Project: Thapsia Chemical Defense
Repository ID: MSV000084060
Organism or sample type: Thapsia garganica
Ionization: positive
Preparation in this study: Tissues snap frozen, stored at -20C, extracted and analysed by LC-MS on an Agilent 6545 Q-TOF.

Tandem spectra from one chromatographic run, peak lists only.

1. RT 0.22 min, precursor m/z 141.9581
126.0437  0.04
103.0399  0.03
87.9210  0.02
84.9585  0.07
73.9394  0.09
72.9361  0.26
58.9596  0.10
56.9700  0.11
56.9415  1.00
55.9624  0.05
55.9337  0.98

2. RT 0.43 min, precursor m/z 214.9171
214.9158  1.00
195.9630  0.05
183.1099  0.06
171.1587  0.03
170.9956  0.02
170.9265  0.72
140.9709  0.02
140.9573  0.02
140.9149  0.82
86.9625  0.23
84.9588  0.20

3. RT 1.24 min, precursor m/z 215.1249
101.9376  0.22
99.0278  0.04
98.9758  0.73
94.9810  0.46
92.9325  0.02
92.8991  0.55
84.9590  0.20
84.9367  0.31
73.1000  0.07
67.0525  0.22
56.9408  0.23
55.9338  1.00

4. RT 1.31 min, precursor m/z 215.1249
215.1248  1.00
213.0329  0.08
175.0963  0.11
133.9264  0.03
132.9493  0.05
132.9125  0.02
132.8890  0.14
130.9399  0.10
124.9636  0.07
111.9771  0.08
101.9378  0.16
101.0580  0.23
99.0278  0.03
98.9748  1.00
97.9621  0.26
95.0489  0.10
91.0529  0.27
86.9509  0.21
84.9777  0.04
84.9588  0.30
81.9594  0.16
71.0508  0.06
56.9363  0.20
55.9709  0.02
55.9338  0.11

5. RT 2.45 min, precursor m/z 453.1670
198.9494  0.11
198.9119  1.00
151.1089  0.08
127.0060  0.54
126.0592  0.03
125.9983  0.55
124.9874  0.29
94.1244  0.03
94.0723  0.67
43.0532  0.22

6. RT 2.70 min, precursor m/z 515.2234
515.2175  0.07
475.0896  0.03
469.1273  0.08
449.2121  0.05
446.8111  0.02
415.1682  0.02
355.1494  0.19
332.9771  0.03
328.1568  0.02
328.1130  0.02
327.3797  0.04
327.3503  0.02
327.2529  0.02
327.1561  1.00
267.1354  0.23
267.0992  0.19
250.0931  0.04
249.0888  0.40
239.1041  0.03
235.7981  0.02
193.0551  0.02
179.0822  0.30
157.1019  0.07
142.0781  0.07
140.0673  0.10
111.0424  0.20
111.0036  0.06
83.0092  0.18
71.0094  0.05

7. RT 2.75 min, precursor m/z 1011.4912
518.2455  0.04
517.3278  0.03
517.2408  1.00
415.1715  0.07
355.1518  0.19
327.1560  0.80
267.1339  0.09
267.0970  0.12
249.0884  0.20
179.0820  0.13
111.0405  0.09
83.0099  0.03

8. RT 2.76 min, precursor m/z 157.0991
157.0995  0.05
142.1362  0.02
142.0768  1.00
141.0686  0.29
131.0002  0.03
128.9336  0.04
115.0530  0.13
89.0368  0.03
82.9795  0.02
79.0531  0.03
68.9644  0.02
57.0689  0.02
43.0540  0.03

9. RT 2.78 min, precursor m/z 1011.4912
575.2415  0.03
518.2502  0.04
517.5006  0.02
517.4025  0.02
517.2408  0.94
517.2000  0.04
415.1700  0.09
370.1684  0.02
355.1516  0.32
328.1805  0.02
327.2512  0.03
327.2226  0.04
327.1564  1.00
267.1382  0.05
267.0987  0.05
249.0885  0.13
179.0823  0.12
111.0402  0.13
91.0371  0.03

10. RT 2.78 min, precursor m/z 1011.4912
571.7075  0.03
450.1018  0.02
415.1745  0.06
357.2505  0.03
355.1513  0.11
327.2050  0.04
327.1559  0.66
267.0960  0.11
249.0875  0.57
239.1054  0.09
223.1066  0.05
179.1342  0.02
179.0828  0.63
157.1228  0.02
157.0994  0.11
111.0966  0.02
111.0407  1.00
83.0097  0.22

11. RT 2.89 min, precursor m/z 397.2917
185.0801  0.04
185.0383  0.32
185.0099  0.62
178.0999  0.05
178.0539  0.14
178.0279  0.77
151.0042  0.60
128.0692  0.02
84.9587  0.15
79.0976  0.07
79.0546  1.00
43.0165  0.30

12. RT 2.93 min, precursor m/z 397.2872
341.2502  0.03
341.1544  1.00
254.8746  0.67
211.0735  0.04
210.9962  0.54
199.1449  0.29
101.1322  0.02
101.0775  0.87
73.0308  0.08
72.9939  1.00
69.0785  0.03
69.0476  0.13
69.0327  0.90
55.0745  0.05
55.0524  0.73

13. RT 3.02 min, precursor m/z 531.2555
499.1653  0.05
497.3162  0.02
443.7264  0.08
431.1659  0.03
370.1653  0.03
369.1682  0.07
341.2629  0.03
341.1703  0.33
281.1492  0.14
267.0951  0.03
250.0939  0.08
249.8565  0.04
249.1609  0.04
249.1337  0.06
249.0874  1.00
223.1049  0.06
179.0822  0.47
158.1038  0.08
157.1007  0.57
142.0766  0.08
125.0564  0.93
111.9478  0.02
83.0100  0.37

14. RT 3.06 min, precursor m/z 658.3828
658.3817  0.13
355.0691  0.04
344.2995  0.02
271.2831  0.03
270.2789  1.00
266.9982  0.09
102.0909  0.06
88.0746  0.20
73.0464  0.04
71.0849  0.04
70.0641  0.03
57.0690  0.03

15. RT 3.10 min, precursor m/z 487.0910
487.0893  0.09
354.0098  0.11
349.1506  0.53
319.2578  0.08
319.1947  0.66
314.8716  0.37
234.8330  0.45
176.0469  0.21
131.1642  1.00
55.0524  0.28

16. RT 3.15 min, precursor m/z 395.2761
307.8347  0.42
261.1006  0.71
201.9105  0.03
159.0258  0.09
71.0482  0.54
43.0530  1.00

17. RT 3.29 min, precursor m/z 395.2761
167.0828  0.25
148.9884  0.44
110.9738  0.36
98.1031  0.82
41.0698  0.06
41.0379  1.00

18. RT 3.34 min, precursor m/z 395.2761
225.0775  0.38
140.9711  0.03
140.9150  0.49
133.1121  0.05
133.0656  1.00
114.1487  0.11
89.0581  0.17
83.0486  0.47
55.0545  0.33

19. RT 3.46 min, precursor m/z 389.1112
371.1006  0.03
355.0684  0.18
298.0840  0.04
297.0820  0.25
281.0506  0.57
224.0651  0.03
223.1383  0.04
223.0630  1.00
208.0307  0.02
207.0317  0.12
167.0539  0.04
150.0446  0.02
149.0895  0.02
149.0447  0.47

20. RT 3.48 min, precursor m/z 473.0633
473.0648  0.32
428.0585  0.05
427.0587  1.00

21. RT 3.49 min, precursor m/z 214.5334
208.0330  0.03
207.0340  0.05
205.0016  0.09
191.0004  0.03
190.9692  0.02
190.9513  0.02
189.9695  0.02
189.0097  0.03
188.9707  0.48
149.0444  0.05
134.0141  0.02
133.0133  0.15
130.9832  0.17
114.9525  0.20
103.0019  0.03
101.9397  0.03
76.0242  0.05
75.0695  0.02
75.0255  0.67
74.0484  0.04
73.0889  0.03
73.0464  1.00
70.9801  0.03
56.9641  0.40
54.9850  0.06
46.9941  0.06
45.0150  0.08

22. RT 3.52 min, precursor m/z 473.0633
473.0639  0.42
428.0585  0.07
427.1408  0.03
427.0586  1.00
322.7292  0.25
322.3169  0.04
322.2268  0.93
279.0182  0.02

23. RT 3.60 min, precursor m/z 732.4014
732.4044  0.23
581.2708  0.02
418.3150  0.02
344.2961  0.08
341.0185  0.05
300.2749  0.02
271.2809  0.05
270.3387  0.04
270.2790  1.00
184.0708  0.02
102.0897  0.04
88.0748  0.20
85.1015  0.02
71.0856  0.02
70.0642  0.03
57.0689  0.05
43.0529  0.03

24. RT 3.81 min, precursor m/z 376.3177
314.8401  0.16
314.7741  0.75
148.0449  0.08
112.9952  0.37
84.9584  1.00

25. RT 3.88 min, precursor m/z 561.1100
561.1089  1.00
543.0849  0.04
529.2662  0.01
527.1458  0.01
518.3758  0.01
515.3141  0.15
457.3224  0.01
457.2786  0.11
437.2043  0.05
418.0754  0.01
347.1667  0.08
337.0972  0.01
337.0104  0.07
309.2531  0.01
309.1715  0.22
289.1439  0.07
286.1049  0.01
286.0455  0.14
283.0468  0.06
250.1184  0.01
250.0648  0.02
250.0034  0.24
236.1341  0.06
158.1642  0.02
158.1082  0.12
138.0931  0.02
138.0667  0.09
111.0039  0.16
107.0197  0.03

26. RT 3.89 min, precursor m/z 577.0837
577.0844  1.00
574.1345  0.01
573.9869  0.01
573.8648  0.01
573.8275  0.02
502.2973  0.01
359.1444  0.01
345.1293  0.01
231.0987  0.01
155.0097  0.02
143.0836  0.01

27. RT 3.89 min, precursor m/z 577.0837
536.3195  1.00
433.1827  0.21
429.4784  0.05
361.0737  0.39
206.9393  0.36
79.0530  0.78

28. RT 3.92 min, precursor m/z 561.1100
561.1105  1.00
543.0896  0.44
531.8217  0.05
522.3738  0.02
517.4481  0.02
517.3326  0.26
515.3125  0.15
487.0865  0.13
357.1638  0.05
357.0667  0.59
351.8433  0.15
331.9532  0.06
331.9212  0.22
310.8510  0.17
208.0311  0.35
180.9378  0.20

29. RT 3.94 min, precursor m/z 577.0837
577.0840  1.00
574.0189  0.01
573.9690  0.03
573.8135  0.05
573.6653  0.03
559.0599  0.01
531.8698  0.01
507.0778  0.01
301.9991  0.01
215.1772  0.09
189.0913  0.02
159.0739  0.01
141.0708  0.08

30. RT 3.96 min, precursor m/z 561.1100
561.1144  1.00
543.1016  0.03
515.3056  0.17
310.3857  0.02
283.0511  0.19
82.0351  0.16
72.0455  0.02

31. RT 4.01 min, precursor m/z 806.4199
806.4207  0.64
355.0664  0.02
281.0503  0.02
271.2829  0.03
270.2791  1.00
162.0939  0.02
88.0752  0.19
70.0646  0.04
57.0690  0.03

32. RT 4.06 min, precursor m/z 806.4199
806.4206  0.65
788.4156  0.03
344.2970  0.07
326.9626  0.03
271.2806  0.06
270.2786  1.00
102.0904  0.03
88.0748  0.12
71.0851  0.03

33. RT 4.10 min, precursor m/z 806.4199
806.4202  0.56
788.4160  0.02
492.3334  0.02
344.2941  0.06
270.2786  1.00
227.2579  0.03
207.0313  0.05
147.0641  0.03
89.0593  0.03
88.0746  0.23
73.0453  0.04
70.0653  0.04
69.0702  0.03

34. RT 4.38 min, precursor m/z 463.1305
355.0695  0.28
341.0173  0.06
297.0814  0.05
282.0502  0.03
281.1135  0.04
281.0518  1.00
266.9987  0.14
224.0622  0.03
223.0638  0.68
207.0319  0.26
149.0440  0.15
73.0464  0.10

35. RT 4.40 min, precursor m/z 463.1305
445.1196  0.04
429.0886  0.07
371.1010  0.33
356.0702  0.03
355.0703  0.30
341.0178  0.06
298.0839  0.03
297.0822  0.73
282.0521  0.03
281.0509  0.70
266.9987  0.03
224.0637  0.03
223.0633  1.00
207.0316  0.07
167.0555  0.04
149.0448  0.28
73.0466  0.03

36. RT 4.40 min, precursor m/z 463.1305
355.0703  0.24
341.0175  0.05
297.0820  0.05
282.0509  0.04
281.0511  1.00
266.9991  0.14
265.0200  0.02
224.0649  0.03
223.0635  0.78
207.0322  0.24
149.0446  0.17
73.0466  0.12

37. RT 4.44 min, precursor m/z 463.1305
355.0700  0.23
341.0179  0.05
297.0817  0.04
282.0520  0.04
281.0510  1.00
266.9990  0.14
224.0651  0.03
223.0632  0.74
207.0322  0.26
149.0449  0.16
73.0464  0.16

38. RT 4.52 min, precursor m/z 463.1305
355.0696  0.17
341.0192  0.10
297.0792  0.10
282.0540  0.09
282.0199  0.03
281.0502  1.00
270.2538  0.02
266.9978  0.07
250.9678  0.04
231.1022  0.05
224.0623  0.03
223.1332  0.03
223.0631  0.85
213.0911  0.06
207.0309  0.33
203.1028  0.05
171.0791  0.14
149.0440  0.08
147.0783  0.08
147.0643  0.03
128.9520  0.03
121.0128  0.05
73.0466  0.05
57.0691  0.02
45.0148  0.05
43.0166  0.07

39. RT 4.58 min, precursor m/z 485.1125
342.1375  0.16
284.0513  0.18
265.7744  0.07
265.0253  0.10
264.9930  0.69
210.0981  0.07
210.0300  0.78
187.0750  0.16
186.2214  0.91
158.1243  0.04
158.0609  1.00

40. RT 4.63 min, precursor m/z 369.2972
333.9539  0.26
164.9186  0.31
150.9735  0.04
145.0637  0.03
145.0255  0.48
121.0997  0.25
109.9682  0.20
82.0635  0.18
67.0938  0.09
67.0551  1.00
